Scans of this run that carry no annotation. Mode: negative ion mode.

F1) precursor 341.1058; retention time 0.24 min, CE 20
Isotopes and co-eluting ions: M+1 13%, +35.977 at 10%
152.0760  100; 170.0299  92; 217.0255  86; 328.0228  70; 176.0505  52; 197.9894  40; 314.0185  37; 200.0118  36; 119.0351  34; 313.9990  34; 130.0124  24; 223.0406  24

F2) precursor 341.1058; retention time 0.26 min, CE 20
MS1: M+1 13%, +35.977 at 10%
313.0057  100; 133.0276  58; 101.0211  56; 164.0019  32; 244.0235  30; 300.0193  24; 168.0057  23; 229.0529  23; 119.0372  21; 172.0143  21; 213.9944  21; 297.9718  20; 154.0437  18

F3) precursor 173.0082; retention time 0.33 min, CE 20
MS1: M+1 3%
129.0205  100

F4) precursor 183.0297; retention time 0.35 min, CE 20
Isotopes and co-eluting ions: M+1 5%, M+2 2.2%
124.0186  100

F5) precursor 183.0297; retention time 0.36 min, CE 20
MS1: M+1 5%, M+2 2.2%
124.0177  100; 156.0282  29

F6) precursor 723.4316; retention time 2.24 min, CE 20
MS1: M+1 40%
277.2168  100; 723.4418  82; 183.1394  44; 183.1491  16; 278.2211  16; 165.1334  9; 254.0952  7; 463.2039  4; 270.8824  4; 275.2104  4; 105.9976  4; 244.8302  3; 184.1351  2; 209.1190  2; 227.1286  2; 253.0904  2; 414.6878  2; 158.9708  2

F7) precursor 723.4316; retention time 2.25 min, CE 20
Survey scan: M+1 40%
277.2204  100; 183.1394  87; 723.4365  85; 227.1294  22; 278.2185  11; 277.2771  8; 165.1268  7; 358.1360  4; 425.0629  4; 113.0246  3; 237.0864  3; 278.7502  3; 184.1389  3; 253.0952  3; 233.2289  3; 333.9911  2; 180.8370  2; 544.4557  2

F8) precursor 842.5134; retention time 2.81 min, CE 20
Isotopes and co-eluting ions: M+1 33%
808.5084  100; 809.5189  66; 810.5596  25; 351.2545  21; 277.2289  15; 333.2314  14; 530.2947  14; 278.2251  13; 277.2134  12; 811.5359  10; 333.2625  10; 107.0396  10; 475.2923  10; 808.6920  7; 714.4252  6; 625.3124  6; 161.8490  6; 178.1004  5

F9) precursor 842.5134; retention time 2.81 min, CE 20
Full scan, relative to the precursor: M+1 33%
808.5118  100; 333.2487  61; 351.2525  57; 809.5160  51; 810.5370  34; 474.2846  28; 277.2343  24; 334.2342  14; 255.1601  13; 257.1943  13; 178.0326  11; 548.2919  11; 642.4028  11; 714.4144  11; 334.2166  10; 277.2055  9; 265.1885  8

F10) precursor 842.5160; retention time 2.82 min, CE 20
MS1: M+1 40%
808.4932  100; 333.2410  77; 277.2193  57; 809.4958  39; 351.2660  12; 313.2364  9; 278.2262  8; 810.5352  8; 476.2744  8; 741.4500  8; 122.0015  7; 504.9945  7; 808.6004  6; 350.3031  6; 280.2364  4; 831.4699  4; 353.2514  4; 819.5237  4

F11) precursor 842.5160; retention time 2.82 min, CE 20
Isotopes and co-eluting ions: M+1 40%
808.5035  100; 333.2328  78; 351.2403  76; 277.2369  50; 333.2537  38; 759.5055  31; 140.0160  31; 475.2868  26; 217.1576  24; 810.5369  23; 289.1781  21; 548.3077  19; 803.5384  17; 809.5300  15; 649.4889  13; 466.8236  13; 178.0342  12; 277.2160  11

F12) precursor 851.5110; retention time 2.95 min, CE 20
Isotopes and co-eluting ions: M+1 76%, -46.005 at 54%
277.2216  100; 279.2244  74; 291.1945  53; 333.2406  36; 365.2691  24; 519.3141  21; 163.9178  20; 280.2401  16; 765.4877  15; 590.3539  14; 348.2672  14; 309.2124  13; 253.1002  12; 193.0180  11; 693.0795  11; 795.5021  11; 167.1082  11; 316.3083  10

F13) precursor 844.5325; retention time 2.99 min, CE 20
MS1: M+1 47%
810.5298  100; 279.2466  58; 333.2433  42; 811.5327  28; 334.2420  15; 812.5505  11; 291.1993  10; 264.1794  6; 351.2603  5; 503.2735  5; 476.2689  4; 255.1580  4; 255.2273  3; 158.9714  3; 122.0082  3; 811.5988  3; 224.9784  2; 352.2755  2

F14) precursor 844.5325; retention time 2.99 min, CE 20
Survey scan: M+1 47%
279.2301  100; 810.5278  76; 811.5338  72; 811.7146  38; 307.0100  27; 333.2417  22; 351.2527  21; 812.5272  19; 334.2454  13; 280.2401  13; 120.1237  12; 352.2563  10; 137.0582  6; 643.4263  5; 664.6917  5; 382.2838  5; 810.6796  4; 660.3773  4

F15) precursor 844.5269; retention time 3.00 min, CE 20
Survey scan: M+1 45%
810.5259  100; 279.2388  47; 333.2448  39; 811.5234  33; 351.2534  15; 334.2459  8; 812.5588  4; 794.4564  3; 553.2331  2; 335.2333  2; 351.2829  2

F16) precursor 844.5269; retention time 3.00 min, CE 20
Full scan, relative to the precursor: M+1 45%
810.5345  100; 333.2381  52; 811.5375  39; 279.2273  30; 279.3285  28; 796.6129  20; 351.2491  18; 812.5347  16; 224.0559  15; 334.2694  11; 280.2309  10; 334.2395  8; 305.2201  6; 458.2725  5; 553.2704  5; 549.3104  4; 279.2491  4; 480.8979  3

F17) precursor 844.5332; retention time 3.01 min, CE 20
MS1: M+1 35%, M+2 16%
810.5308  100; 811.5317  77; 333.2442  59; 279.2298  35; 334.2505  20; 812.5175  17; 812.7616  15; 351.2584  14; 307.0258  6; 280.2369  5; 365.9315  4; 191.8291  4; 112.0018  4; 152.0738  3; 809.5284  3; 196.0341  2; 178.8432  2; 255.2332  2

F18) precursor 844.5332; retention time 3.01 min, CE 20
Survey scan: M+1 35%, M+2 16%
333.2399  100; 810.5269  77; 279.2350  71; 811.5288  69; 277.3171  19; 351.2563  11; 227.1969  10; 352.2541  7; 178.0244  7; 277.2195  6; 811.5987  5; 812.5126  5; 255.2310  5; 476.2855  3; 334.2467  3; 757.2852  3; 205.1172  3; 291.2207  3

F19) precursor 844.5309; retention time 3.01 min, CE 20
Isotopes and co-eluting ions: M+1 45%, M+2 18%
810.5236  100; 811.5454  28; 333.2477  28; 279.2306  18; 351.2508  17; 102.0858  8; 334.2489  7; 223.0021  7; 280.2354  6; 458.2685  3; 715.4297  3; 814.4278  2

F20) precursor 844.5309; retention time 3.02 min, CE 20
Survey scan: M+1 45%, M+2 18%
810.5340  100; 279.2353  27; 812.5331  23; 333.2423  23; 811.5236  21; 307.1410  13; 299.2098  11; 280.2370  9; 255.1644  8; 352.2505  8; 844.5244  7; 351.2488  6; 334.2407  5; 548.2869  5; 353.2422  5; 349.2341  3; 140.0096  3; 333.2150  2

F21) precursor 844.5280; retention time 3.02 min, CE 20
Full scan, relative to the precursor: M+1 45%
810.5284  100; 333.2398  62; 117.1560  21; 812.5576  20; 811.5220  17; 279.2378  15; 812.7117  11; 584.2645  8; 334.2515  7; 810.6524  6; 811.5920  6; 729.4695  3; 148.8729  2

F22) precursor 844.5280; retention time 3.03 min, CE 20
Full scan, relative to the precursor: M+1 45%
810.5255  100; 333.2447  87; 811.5237  59; 351.2665  36; 279.2316  34; 279.2544  26; 351.2330  20; 813.5536  14; 278.2127  14; 812.5261  11; 178.0366  9; 760.4383  7; 376.4301  7; 192.0062  5; 334.2430  5; 542.0104  5; 785.5157  5; 707.4993  4

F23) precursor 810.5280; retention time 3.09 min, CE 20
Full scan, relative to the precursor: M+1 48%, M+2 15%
333.2425  100; 810.5212  79; 279.2354  79; 334.2437  43; 351.2540  25; 279.2080  22; 280.2303  19; 281.2401  16; 476.2845  13; 559.2349  8; 335.2573  7; 214.0620  6; 334.2733  6; 305.2216  6; 352.2564  5; 140.0087  5; 334.3921  4; 530.3195  4

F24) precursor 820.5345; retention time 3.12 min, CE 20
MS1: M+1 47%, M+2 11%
786.5287  100; 787.5225  42; 333.2453  38; 334.2852  21; 255.2399  12; 787.8898  9; 351.2591  8; 334.2421  7; 225.0082  6; 818.2903  6; 701.7646  6; 453.2905  5; 255.2214  4; 140.0143  4; 335.0067  3; 726.3969  3; 330.7091  3; 454.0298  3

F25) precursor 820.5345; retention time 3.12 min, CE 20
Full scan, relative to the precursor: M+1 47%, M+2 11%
333.2401  100; 786.5257  45; 787.5481  36; 791.0577  17; 351.2394  15; 352.2509  8; 255.2278  6; 788.5143  6; 788.5537  4; 179.8541  4; 213.1461  3; 754.5259  3; 786.5984  2; 588.1287  2; 788.4636  2

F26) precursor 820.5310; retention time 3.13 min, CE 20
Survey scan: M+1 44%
786.5349  100; 787.5362  55; 333.2433  42; 255.2340  26; 334.2555  23; 333.2594  18; 351.2564  18; 788.5319  14; 452.2619  14; 352.2561  6; 351.2239  6; 256.9208  4; 134.9854  3; 256.2303  3; 265.9007  3; 353.2661  3; 472.3391  3; 120.0792  2

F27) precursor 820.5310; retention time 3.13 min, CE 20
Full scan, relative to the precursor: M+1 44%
786.5233  100; 333.2440  81; 255.2335  35; 334.2443  27; 351.2497  27; 787.5377  22; 256.2411  14; 334.2588  7; 257.2412  6; 487.2469  6; 335.2809  6; 334.1956  5; 140.0247  5; 225.0094  4; 787.6650  4; 788.5678  4; 352.2564  3; 196.0326  3

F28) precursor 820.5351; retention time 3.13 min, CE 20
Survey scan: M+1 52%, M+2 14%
786.5325  100; 787.5458  80; 333.2451  68; 255.2321  42; 351.2564  23; 334.2479  18; 820.5317  13; 333.2177  10; 788.5172  9; 788.5539  8; 789.5372  6; 735.4872  5; 752.6287  4; 548.3144  3; 146.8826  3; 256.2396  3; 773.9589  3; 337.3520  2

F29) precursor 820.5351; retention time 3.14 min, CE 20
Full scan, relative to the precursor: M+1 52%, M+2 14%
786.5383  100; 333.2409  83; 787.5359  70; 351.2609  48; 786.5063  40; 255.2391  25; 452.2643  24; 353.2459  12; 334.2487  10; 298.0816  10; 256.2506  9; 195.8118  7; 788.5232  7; 453.2915  6; 256.2229  6; 351.3866  5; 455.4642  4; 334.2360  4

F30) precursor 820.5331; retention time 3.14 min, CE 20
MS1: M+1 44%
786.5266  100; 333.2417  77; 787.5322  40; 255.2357  35; 351.2479  13; 788.5281  13; 352.2564  7; 334.2475  7; 725.3770  6; 453.2942  5; 786.7169  5; 256.2312  4; 378.9101  4; 773.0220  3; 273.1980  3; 152.9934  2; 140.0134  2; 241.7527  2

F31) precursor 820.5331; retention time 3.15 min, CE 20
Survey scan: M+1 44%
786.5311  100; 333.2420  72; 787.5029  43; 255.2330  30; 787.5473  24; 334.2450  22; 351.2630  20; 452.2751  19; 279.1587  10; 786.7004  10; 788.5343  9; 335.2501  5; 787.4357  4; 196.0384  4; 352.2686  3; 219.8804  2; 435.2702  2; 787.1867  2

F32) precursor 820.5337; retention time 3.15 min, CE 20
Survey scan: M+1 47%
786.5236  100; 787.5311  53; 333.2405  43; 255.2345  18; 351.2505  15; 788.5295  8; 334.2520  6; 334.2338  4; 452.2802  3; 427.4249  3; 255.3127  2; 789.3683  2

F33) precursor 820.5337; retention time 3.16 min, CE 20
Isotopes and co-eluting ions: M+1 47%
786.5250  100; 333.2456  66; 787.5359  53; 255.2341  42; 334.2503  21; 351.2531  14; 788.5330  9; 435.2627  7; 140.0133  4; 256.2302  3; 706.4808  3; 548.2967  3; 452.2816  3; 531.2871  3; 350.2578  2; 578.4137  2; 704.4476  2

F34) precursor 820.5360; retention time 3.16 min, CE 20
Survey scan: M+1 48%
786.5231  100; 787.5222  68; 333.2421  56; 255.2359  33; 351.2569  23; 788.5408  19; 334.2478  14; 140.0069  4; 429.2390  4; 788.7960  3; 453.3009  3; 289.2488  3; 789.5306  3; 452.2844  2; 335.3475  2

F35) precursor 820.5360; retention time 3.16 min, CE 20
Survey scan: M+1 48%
333.2472  100; 786.5256  97; 334.2629  43; 255.2359  41; 787.5416  40; 351.2531  39; 334.2384  16; 452.2829  9; 786.5940  7; 256.2343  6; 788.5323  6; 454.2996  5; 254.1879  5; 196.0346  4; 352.2533  4; 140.0076  3; 334.3080  3; 566.2220  3

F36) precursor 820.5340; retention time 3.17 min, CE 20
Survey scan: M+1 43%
786.5281  100; 333.2415  43; 787.5276  40; 334.2542  15; 255.2315  12; 384.2552  10; 786.7581  7; 487.1110  6; 434.2958  5; 820.5412  5; 788.5482  4; 452.2821  4; 351.2629  4; 352.2390  3; 530.2910  3

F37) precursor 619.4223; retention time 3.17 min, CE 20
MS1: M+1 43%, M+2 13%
377.1580  100; 169.4744  86; 195.8034  86; 619.4285  75; 264.5749  67

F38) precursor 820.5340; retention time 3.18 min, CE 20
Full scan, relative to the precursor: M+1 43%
333.2466  100; 786.5352  85; 255.2381  74; 334.2407  53; 788.5403  21; 786.4615  16; 787.5285  13; 245.2174  13; 787.5865  11; 273.1913  11; 256.2374  10; 503.2258  9; 351.2530  8; 434.2667  7; 279.1618  5; 442.9934  5; 334.2736  4; 269.1840  4

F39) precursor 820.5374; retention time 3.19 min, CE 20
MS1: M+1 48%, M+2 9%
787.5255  100; 333.2564  99; 786.5312  97; 788.5436  72; 334.2564  44; 256.2666  30; 351.2552  30; 442.0165  30; 240.0340  21; 178.8387  19; 256.2383  18; 333.2279  15; 263.1627  14; 548.2950  14; 255.2214  10; 125.8750  10

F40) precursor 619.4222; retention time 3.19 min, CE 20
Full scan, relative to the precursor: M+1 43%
118.6587  100

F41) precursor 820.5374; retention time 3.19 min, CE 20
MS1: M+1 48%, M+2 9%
786.5271  100; 255.2194  71; 351.2550  21; 333.2465  17; 787.5147  15; 788.5417  9; 452.2782  9; 334.2473  8; 434.2512  8; 196.0490  7; 802.5052  5; 140.0194  4; 221.8488  4; 255.2603  4; 255.3009  4

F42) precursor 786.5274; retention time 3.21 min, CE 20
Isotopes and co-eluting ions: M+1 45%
333.2437  100; 786.5307  79; 255.2345  38; 334.2434  27; 351.2589  23; 559.2563  5; 352.2650  3; 225.0070  3; 560.2843  3; 196.0358  3; 434.2783  3; 245.1923  2; 256.2353  2; 335.2482  2

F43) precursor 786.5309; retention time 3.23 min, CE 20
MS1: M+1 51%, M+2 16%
333.2465  100; 786.5276  52; 255.2384  39; 334.2523  23; 256.2354  11; 351.2473  9; 352.2650  7; 351.2655  5; 335.2472  4; 352.2504  3; 333.1199  3; 452.2608  3; 140.0094  2; 196.0332  2

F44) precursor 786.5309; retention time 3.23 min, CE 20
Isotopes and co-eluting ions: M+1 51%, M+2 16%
333.2448  100; 786.5242  89; 255.2327  61; 351.2506  28; 334.2525  19; 352.2592  15; 166.0958  5; 452.2730  4; 335.2514  4; 196.0462  4; 256.2386  4; 333.1920  3; 225.0128  2; 164.9794  2; 559.2427  2

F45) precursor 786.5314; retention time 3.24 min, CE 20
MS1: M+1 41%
333.2448  100; 786.5340  48; 255.2374  31; 334.2586  19; 352.2539  18; 351.2565  17; 334.2430  13; 196.0281  6; 256.2316  4; 453.2710  4; 256.2534  3; 452.2807  3; 245.1942  3; 559.2559  2

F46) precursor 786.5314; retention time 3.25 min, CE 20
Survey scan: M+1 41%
333.2413  100; 786.5326  44; 255.2351  28; 334.2430  15; 351.2551  13; 452.2771  8; 256.2374  8; 515.1354  6; 140.0187  5; 453.2875  4; 619.7100  3; 531.2935  3; 334.2151  2; 488.2739  2

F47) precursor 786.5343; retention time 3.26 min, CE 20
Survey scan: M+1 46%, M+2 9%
333.2430  100; 786.5283  54; 255.2339  32; 351.2482  20; 334.2439  20; 256.2323  9; 452.2732  4; 555.4080  3; 307.2689  3; 352.2527  2; 140.0081  2; 509.2504  2

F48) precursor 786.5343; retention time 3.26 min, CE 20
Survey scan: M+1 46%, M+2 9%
333.2474  100; 255.2311  83; 786.5343  76; 334.2489  20; 351.2475  20; 196.0415  6; 256.2316  6; 335.2552  6; 282.1892  5; 452.2906  3; 164.9828  3; 518.1391  3; 352.2566  3; 225.0071  2; 140.0194  2; 434.2679  2; 274.2424  2; 182.1975  2

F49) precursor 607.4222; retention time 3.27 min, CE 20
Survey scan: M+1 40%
287.5892  100

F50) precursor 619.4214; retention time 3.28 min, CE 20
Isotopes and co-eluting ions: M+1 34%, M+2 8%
560.3274  100

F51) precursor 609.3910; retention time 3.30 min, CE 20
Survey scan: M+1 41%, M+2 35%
113.0616  100; 227.0395  40; 181.9352  36

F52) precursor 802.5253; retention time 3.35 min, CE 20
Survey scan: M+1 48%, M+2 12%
255.2355  100; 802.5357  60; 434.2693  59; 311.1295  56; 253.1846  36; 452.2740  32; 225.0072  28; 178.0288  24; 185.1547  22; 688.4588  22; 666.7318  17; 196.0423  17; 280.1069  15; 141.0900  13; 257.2458  13; 155.1028  12; 265.1829  12; 349.2351  11

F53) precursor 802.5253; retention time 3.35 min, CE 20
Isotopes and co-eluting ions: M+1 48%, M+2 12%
255.2303  100; 434.2687  37; 452.2760  32; 364.1837  30; 180.0483  24; 253.1884  23; 225.0087  22; 185.1502  20; 140.0134  19; 688.4438  17; 603.4207  15; 490.1906  14; 619.4362  14; 256.2384  14; 453.2796  12; 686.4246  11; 196.0375  11; 689.4600  10

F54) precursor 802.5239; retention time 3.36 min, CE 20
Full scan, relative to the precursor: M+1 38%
255.2324  100; 434.2639  79; 224.9975  71; 185.1518  53; 688.4541  40; 559.2672  34; 452.2818  33; 253.1735  31; 331.2244  30; 164.9841  20; 604.4073  20; 251.1640  19; 367.2491  19; 231.1766  18; 686.4409  18; 769.5320  16; 350.2592  16; 140.0108  14

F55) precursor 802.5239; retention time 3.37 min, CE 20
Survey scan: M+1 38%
255.2364  100; 802.5302  85; 452.2656  46; 434.2760  35; 225.0089  32; 458.2866  29; 331.2368  29; 688.4814  25; 307.1879  25; 452.2854  23; 434.2534  22; 251.1714  20; 256.2295  17; 265.1776  16; 185.1560  16; 435.2822  15; 482.4065  15; 253.1876  14

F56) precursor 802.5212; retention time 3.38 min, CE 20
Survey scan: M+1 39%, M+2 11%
255.2447  100; 255.2268  46; 434.2739  30; 253.1856  27; 452.2783  27; 256.2386  21; 745.4336  17; 365.3811  17; 254.1823  16; 140.0111  13; 688.4359  13; 225.0097  13; 185.1536  12; 122.0034  11; 127.0785  9; 378.2452  8; 279.1610  8; 689.4706  7

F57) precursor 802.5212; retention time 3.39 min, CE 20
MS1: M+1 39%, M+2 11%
185.1560  100; 194.0215  97; 255.2419  93; 452.2726  83; 477.2451  82; 434.2749  55; 185.1436  55; 577.3879  45; 349.2370  37; 196.0401  36; 265.1805  34; 453.2892  34; 790.1942  34; 152.9988  29; 603.4260  29; 225.0125  29; 520.3204  28; 253.1785  28

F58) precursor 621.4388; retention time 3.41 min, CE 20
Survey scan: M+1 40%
186.0807  100; 611.3901  60; 401.2376  33; 164.9665  29; 266.1352  24

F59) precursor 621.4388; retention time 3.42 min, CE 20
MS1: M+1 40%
460.1208  100

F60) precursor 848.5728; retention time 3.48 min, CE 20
848.5623  100; 434.2646  65; 255.2362  35; 178.0272  17; 802.5320  16; 603.3981  14; 167.1455  11; 435.2803  10; 256.2346  9; 562.3580  9; 333.2412  9; 364.1957  9; 283.2290  8; 196.0442  8; 331.2366  8; 569.1367  7; 155.1011  7; 269.1804  7

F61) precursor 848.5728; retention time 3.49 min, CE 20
848.5742  100; 333.2475  54; 307.1671  50; 255.2328  39; 803.5240  38; 452.2743  31; 202.1496  27; 705.4548  26; 178.0250  21; 239.1529  20; 196.0456  18; 350.2557  18; 280.0832  16; 194.0204  13; 434.2639  13; 480.2490  13; 269.1664  12; 339.2466  12

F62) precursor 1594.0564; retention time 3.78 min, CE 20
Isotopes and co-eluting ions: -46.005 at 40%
819.5291  100; 277.2161  79; 820.5279  44; 773.5385  32; 774.5317  10; 1548.0516  9; 278.2319  9; 513.3193  7; 133.7124  5; 1515.9830  5; 277.1808  4; 514.3064  4; 1408.6201  4; 1170.8959  3; 513.2734  2; 253.0997  2; 587.9059  2

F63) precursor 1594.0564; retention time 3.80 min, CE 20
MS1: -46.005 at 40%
819.5172  100; 820.5405  41; 277.2186  17; 773.5184  15; 277.2025  13; 278.2227  8; 819.3614  3; 820.9321  3; 1592.0865  2

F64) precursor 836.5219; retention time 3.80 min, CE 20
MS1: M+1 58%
278.2173  100; 277.2222  77; 153.0022  54; 242.0120  25; 333.2547  24; 168.0395  20; 764.5201  16

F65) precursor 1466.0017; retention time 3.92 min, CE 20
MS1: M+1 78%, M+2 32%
745.5065  100; 719.4875  65; 746.5112  32; 720.4933  26; 721.4939  23; 1465.9806  14; 509.2899  13; 483.2741  7; 253.2245  3; 484.2738  3; 152.9842  3; 747.5369  2; 509.3335  2; 281.2503  2

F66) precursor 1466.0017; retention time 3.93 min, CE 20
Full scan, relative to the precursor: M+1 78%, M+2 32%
745.5083  100; 721.5046  50; 719.4800  27; 1465.9851  20; 746.5061  16; 509.2839  11; 720.4731  10; 253.2147  8; 383.7519  2; 509.3293  2

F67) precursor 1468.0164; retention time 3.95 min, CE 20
745.5061  100; 721.5054  82; 746.5070  33; 722.5031  28; 1468.0052  23; 509.2906  13; 712.5059  8; 510.2948  5; 255.2324  3; 747.5235  2

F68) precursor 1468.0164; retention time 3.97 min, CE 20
745.5043  100; 721.4944  91; 712.4897  51; 713.4985  23; 1468.0309  23; 722.5089  22; 746.5084  22; 509.2942  12; 510.2926  4; 1214.3545  4; 255.2361  4; 277.2304  4; 463.2505  2; 277.2121  2; 278.2265  2

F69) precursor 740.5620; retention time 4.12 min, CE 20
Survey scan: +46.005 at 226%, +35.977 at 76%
740.5663  100; 560.5034  37; 101.0242  31; 279.2349  21; 578.5183  18; 277.2180  18; 561.5056  16; 255.2320  16; 579.5156  10; 113.0265  9; 352.2787  8; 278.2534  8; 280.2438  6; 119.0396  6; 179.0571  6; 278.2153  5; 119.0324  5; 253.2496  5

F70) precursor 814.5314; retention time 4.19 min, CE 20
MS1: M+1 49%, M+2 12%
742.5294  100; 754.5359  68; 469.1346  62; 255.2279  59; 277.2154  58; 756.6104  53; 269.2468  45; 179.8783  44; 279.2278  41; 278.2204  38; 465.2777  34; 755.5068  32; 797.4160  24; 476.3245  23; 755.3904  23; 796.4531  23; 308.3088  22; 415.2251  19

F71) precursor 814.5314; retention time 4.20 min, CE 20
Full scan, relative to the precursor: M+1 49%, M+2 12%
420.7886  100; 279.2342  79; 742.5421  45; 277.2160  38; 796.4256  38; 270.2582  33; 140.0535  25; 222.1635  23; 401.1266  19; 279.2556  17; 743.5311  17; 309.2819  16; 255.2249  16; 402.1425  15; 255.2399  15; 299.1447  13; 754.5836  12; 755.5585  12

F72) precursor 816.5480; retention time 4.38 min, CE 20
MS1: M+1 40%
279.2480  100; 277.2221  72; 280.2375  49; 757.5570  49; 756.5641  44; 743.5678  32; 768.5521  31; 269.2496  31; 758.5649  30; 279.2311  26; 816.5588  25; 756.5140  22; 267.2478  22; 176.8468  18; 769.5588  16; 267.2294  15; 278.2154  14; 134.9552  12

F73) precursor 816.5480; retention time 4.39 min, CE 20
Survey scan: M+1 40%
269.3111  100; 279.2274  59; 756.5676  30; 277.2206  19; 768.5717  17; 757.5681  15; 280.2386  13; 269.2532  11; 281.2364  11; 769.5760  9; 758.6273  8; 283.2598  7; 486.2003  6; 766.4826  5; 744.4022  5

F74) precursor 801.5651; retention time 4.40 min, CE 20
279.2333  100; 742.5396  56; 255.2335  44; 744.5300  24; 280.2349  22; 256.2344  21; 743.5645  21; 281.2416  13; 277.2160  12; 255.2100  10; 256.2532  6; 480.2971  6; 740.5200  4; 279.1602  3; 741.5140  3; 492.3278  3; 486.0828  3; 754.5260  3

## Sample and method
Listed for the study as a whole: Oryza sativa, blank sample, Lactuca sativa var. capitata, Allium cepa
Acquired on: Waters Xevo G2 Q-Tof
This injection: organism: Ricinus communis; growth med: soil (promix and vermiculite); tissue: leaf, stem
Study: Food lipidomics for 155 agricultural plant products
